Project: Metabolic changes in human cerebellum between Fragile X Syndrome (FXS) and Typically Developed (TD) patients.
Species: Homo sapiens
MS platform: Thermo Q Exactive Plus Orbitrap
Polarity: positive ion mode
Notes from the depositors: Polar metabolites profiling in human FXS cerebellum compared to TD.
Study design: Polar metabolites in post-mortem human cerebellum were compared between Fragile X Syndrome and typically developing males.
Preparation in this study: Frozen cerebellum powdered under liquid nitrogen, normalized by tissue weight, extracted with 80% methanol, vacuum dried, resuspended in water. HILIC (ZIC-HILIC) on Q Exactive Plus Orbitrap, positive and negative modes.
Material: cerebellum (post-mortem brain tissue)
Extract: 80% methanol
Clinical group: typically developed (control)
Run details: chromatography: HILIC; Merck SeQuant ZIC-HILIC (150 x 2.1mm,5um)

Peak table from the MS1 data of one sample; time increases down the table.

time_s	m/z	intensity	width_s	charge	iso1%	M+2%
153	204.123	1.5e5	6	-	-	-
153	548.540	1.2e5	10	1	56	-
153	238.107	1.2e5	6	-	-	-
153	928.505	1.1e5	7	-	-	-
153	328.223	1.0e5	7	-	-	-
153	217.154	9.5e4	9	-	-	-
153	249.127	9.0e4	7	-	-	-
153	454.155	8.8e4	10	-	-	-
153	566.550	8.7e4	10	1	47	-
153	728.603	8.5e4	9	1	44	-
153	73.026	8.4e4	7	-	-	-
153	936.519	7.9e4	7	2	99	-
153	198.149	7.7e4	6	-	-	-
153	204.087	7.5e4	9	-	-	-
153	158.118	7.2e4	9	-	-	-
153	745.249	5.9e4	12	-	-	-
153	710.592	5.8e4	9	-	-	-
153	583.198	5.7e4	7	-	-	-
153	316.102	5.5e4	6	-	-	-
153	302.207	5.5e4	6	-	-	-
153	699.245	5.5e4	6	-	-	-
153	576.571	5.2e4	6	-	-	-
153	126.091	5.1e4	15	-	-	-
153	283.165	4.9e4	9	-	-	-
153	942.520	4.7e4	10	2	71	-
153	186.076	4.7e4	12	-	-	-
153	89.060	4.7e4	12	-	-	-
153	227.175	4.6e4	7	-	-	-
153	138.055	4.3e4	9	-	-	-
153	120.081	4.2e4	12	-	-	-
153	334.113	3.6e4	6	-	-	-
153	773.945	3.5e4	13	2	97	-
153	166.086	3.5e4	32	-	-	-
153	140.107	3.3e4	82	-	-	-
153	512.197	3.3e4	6	-	-	-
153	184.133	3.2e4	15	-	-	-
153	295.165	3.1e4	6	-	-	-
153	97.065	3.0e4	35	-	-	-
153	223.119	2.7e4	45	-	-	-
153	142.142	2.6e4	35	-	-	-
153	202.144	2.4e4	9	-	-	-
153	258.170	2.3e4	82	-	-	-
153	176.092	2.3e4	13	-	-	-
154	358.207	7.6e4	6	-	-	-
154	237.123	6.6e4	7	-	-	-
154	121.029	5.5e4	10	-	-	-
154	219.080	4.5e4	6	-	-	-
154	380.173	3.5e4	6	-	-	-
154	594.581	3.4e4	6	-	-	-
154	278.248	3.1e4	9	-	-	-
154	396.168	2.4e4	13	-	-	-
154	84.064	1.9e4	37	-	-	-
155	486.292	5.0e4	12	-	-	-
155	154.086	3.5e4	140	-	-	-
155	948.328	3.2e4	10	-	-	-
157	267.173	1.0e5	28	-	-	-
157	190.107	8.3e4	31	-	-	-
157	212.105	7.3e4	20	-	-	-
157	400.378	2.8e4	18	-	-	-
157	394.189	2.6e4	10	-	-	-
158	162.058	1.5e5	29	-	-	-
158	212.081	3.6e4	13	-	-	-
158	423.183	3.6e4	18	-	-	-
158	314.180	3.0e4	13	-	-	-
158	126.055	2.2e4	9	-	-	-
160	113.112	3.3e4	23	-	-	-
160	120.066	2.8e4	45	-	-	-
160	181.060	1.7e4	18	-	-	-
161	212.087	1.0e5	25	-	-	-
161	152.071	7.3e4	12	-	-	-
161	112.018	3.1e4	70	-	-	-
161	82.066	2.3e4	16	-	-	-
163	215.154	1.1e5	15	-	-	-
163	124.087	7.3e4	18	-	-	-
163	125.082	4.4e4	18	-	-	-
163	300.195	3.9e4	53	-	-	-
163	328.296	3.1e4	28	-	-	-
163	110.097	1.7e4	6	-	-	-
164	134.081	3.7e4	38	-	-	-
164	153.139	2.9e4	10	-	-	-
164	433.254	2.1e4	22	-	-	-
164	153.102	2.0e4	35	-	-	-
166	212.085	7.7e4	86	-	-	-
166	172.112	2.8e4	70	-	-	-
166	150.027	2.6e4	23	-	-	-
166	195.088	2.2e4	15	-	-	-
166	853.802	2.0e4	12	-	-	-
166	198.185	1.8e4	10	-	-	-
167	122.097	3.1e4	116	-	-	-
167	533.540	2.3e4	13	-	-	-
167	188.092	1.5e4	10	-	-	-
169	150.112	2.8e4	34	-	-	-
169	209.154	2.3e4	15	-	-	-
169	936.892	2.1e4	15	-	-	-
169	300.202	1.6e4	15	-	-	-
170	171.185	9.7e4	37	-	-	-
170	260.185	2.4e4	40	-	-	-
170	166.123	2.2e4	16	-	-	-
170	107.061	2.1e4	7	-	-	-
170	154.123	2.0e4	12	-	-	-
170	150.128	1.7e4	9	-	-	-
172	83.050	2.5e4	15	-	-	-
172	489.360	2.3e4	28	-	-	-
172	522.597	2.1e4	26	-	-	-
172	231.134	2.1e4	15	-	-	-
172	165.102	1.8e4	10	-	-	-
173	144.102	2.9e4	44	-	-	-
173	186.196	2.6e4	38	-	-	-
173	141.983	2.5e4	20	-	-	-
173	445.163	2.2e4	10	-	-	-
173	114.055	2.1e4	18	-	-	-
173	121.040	2.1e4	29	-	-	-
173	200.165	2.0e4	19	-	-	-
173	378.357	1.6e4	13	-	-	-
173	266.013	1.6e4	9	-	-	-
175	134.081	2.6e4	12	-	-	-
175	160.901	2.6e4	19	-	-	-
175	119.126	2.2e4	35	-	-	-
175	278.248	2.2e4	15	-	-	-
175	84.045	2.0e4	16	-	-	-
175	207.018	1.8e4	10	-	-	-
176	169.170	3.5e4	95	-	-	-
176	881.834	2.4e4	6	-	-	-
176	171.157	2.3e4	16	-	-	-
177	241.180	2.8e4	25	-	-	-
177	182.190	2.7e4	72	-	-	-
177	182.009	2.6e4	22	-	-	-
177	377.229	2.2e4	34	-	-	-
179	91.095	2.8e4	98	-	-	-
179	344.227	2.5e4	38	-	-	-
179	290.269	2.2e4	18	-	-	-
180	118.069	4.6e4	23	-	-	-
180	880.830	3.2e4	92	-	-	-
180	297.058	3.0e4	60	-	-	-
180	73.077	2.9e4	26	-	-	-
180	176.092	2.1e4	9	-	-	-
180	697.652	2.0e4	50	-	-	-
180	810.752	1.9e4	16	-	-	-
180	532.409	1.9e4	12	-	-	-
180	384.221	1.6e4	7	-	-	-
182	296.044	2.6e4	18	-	-	-
182	448.363	2.1e4	13	-	-	-
182	130.106	2.1e4	16	-	-	-
182	139.087	1.9e4	22	-	-	-
182	464.031	1.9e4	9	-	-	-
182	110.097	1.7e4	12	-	-	-
183	143.082	2.9e4	79	-	-	-
183	370.233	2.7e4	91	-	-	-
183	256.175	2.5e4	28	-	-	-
183	82.066	2.2e4	9	-	-	-
183	251.185	1.9e4	10	-	-	-
183	133.064	1.8e4	10	-	-	-
185	113.112	3.5e4	18	-	-	-
185	310.176	3.2e4	37	-	-	-
185	103.087	2.6e4	66	-	-	-
185	759.221	2.4e4	20	-	-	-
185	909.865	2.3e4	31	-	-	-
185	210.028	2.3e4	31	-	-	-
186	206.083	2.8e4	45	-	-	-
186	234.185	2.8e4	119	-	-	-
186	107.049	2.7e4	19	-	-	-
186	212.118	2.6e4	50	-	-	-
186	286.212	2.3e4	73	-	-	-
186	231.134	2.3e4	51	-	-	-
186	533.540	2.3e4	22	-	-	-
186	133.101	1.7e4	18	-	-	-
186	104.037	1.6e4	16	-	-	-
188	212.087	7.9e4	16	-	-	-
188	142.142	2.9e4	88	-	-	-
188	881.833	2.6e4	10	-	-	-
188	152.107	2.5e4	61	-	-	-
188	669.621	2.2e4	6	-	-	-
188	100.040	2.0e4	13	-	-	-
188	158.992	1.8e4	13	-	-	-
188	132.089	1.6e4	20	-	-	-
189	156.042	1.4e5	13	-	-	-
189	144.066	1.0e5	28	-	-	-
189	204.069	5.4e4	26	-	-	-
189	150.058	3.8e4	48	-	-	-
189	123.048	3.8e4	10	-	-	-
189	134.081	3.4e4	25	-	-	-
189	138.055	2.5e4	31	-	-	-
189	180.159	2.4e4	19	-	-	-
189	140.082	2.3e4	60	-	-	-
189	277.118	2.2e4	12	-	-	-
189	681.482	2.1e4	10	-	-	-
189	212.077	2.0e4	26	-	-	-
191	79.022	1.2e5	15	-	-	-
191	119.061	5.8e4	12	-	-	-
191	190.050	5.5e4	25	-	-	-
191	170.118	4.2e4	85	-	-	-
191	79.042	3.0e4	146	-	-	-
191	667.642	2.7e4	25	-	-	-
191	423.183	2.6e4	53	-	-	-
191	934.008	2.6e4	26	-	-	-
191	838.784	2.5e4	59	-	-	-
191	556.441	2.4e4	97	-	-	-
191	316.175	2.4e4	42	-	-	-
191	280.096	2.2e4	9	-	-	-
191	353.120	1.8e4	23	-	-	-
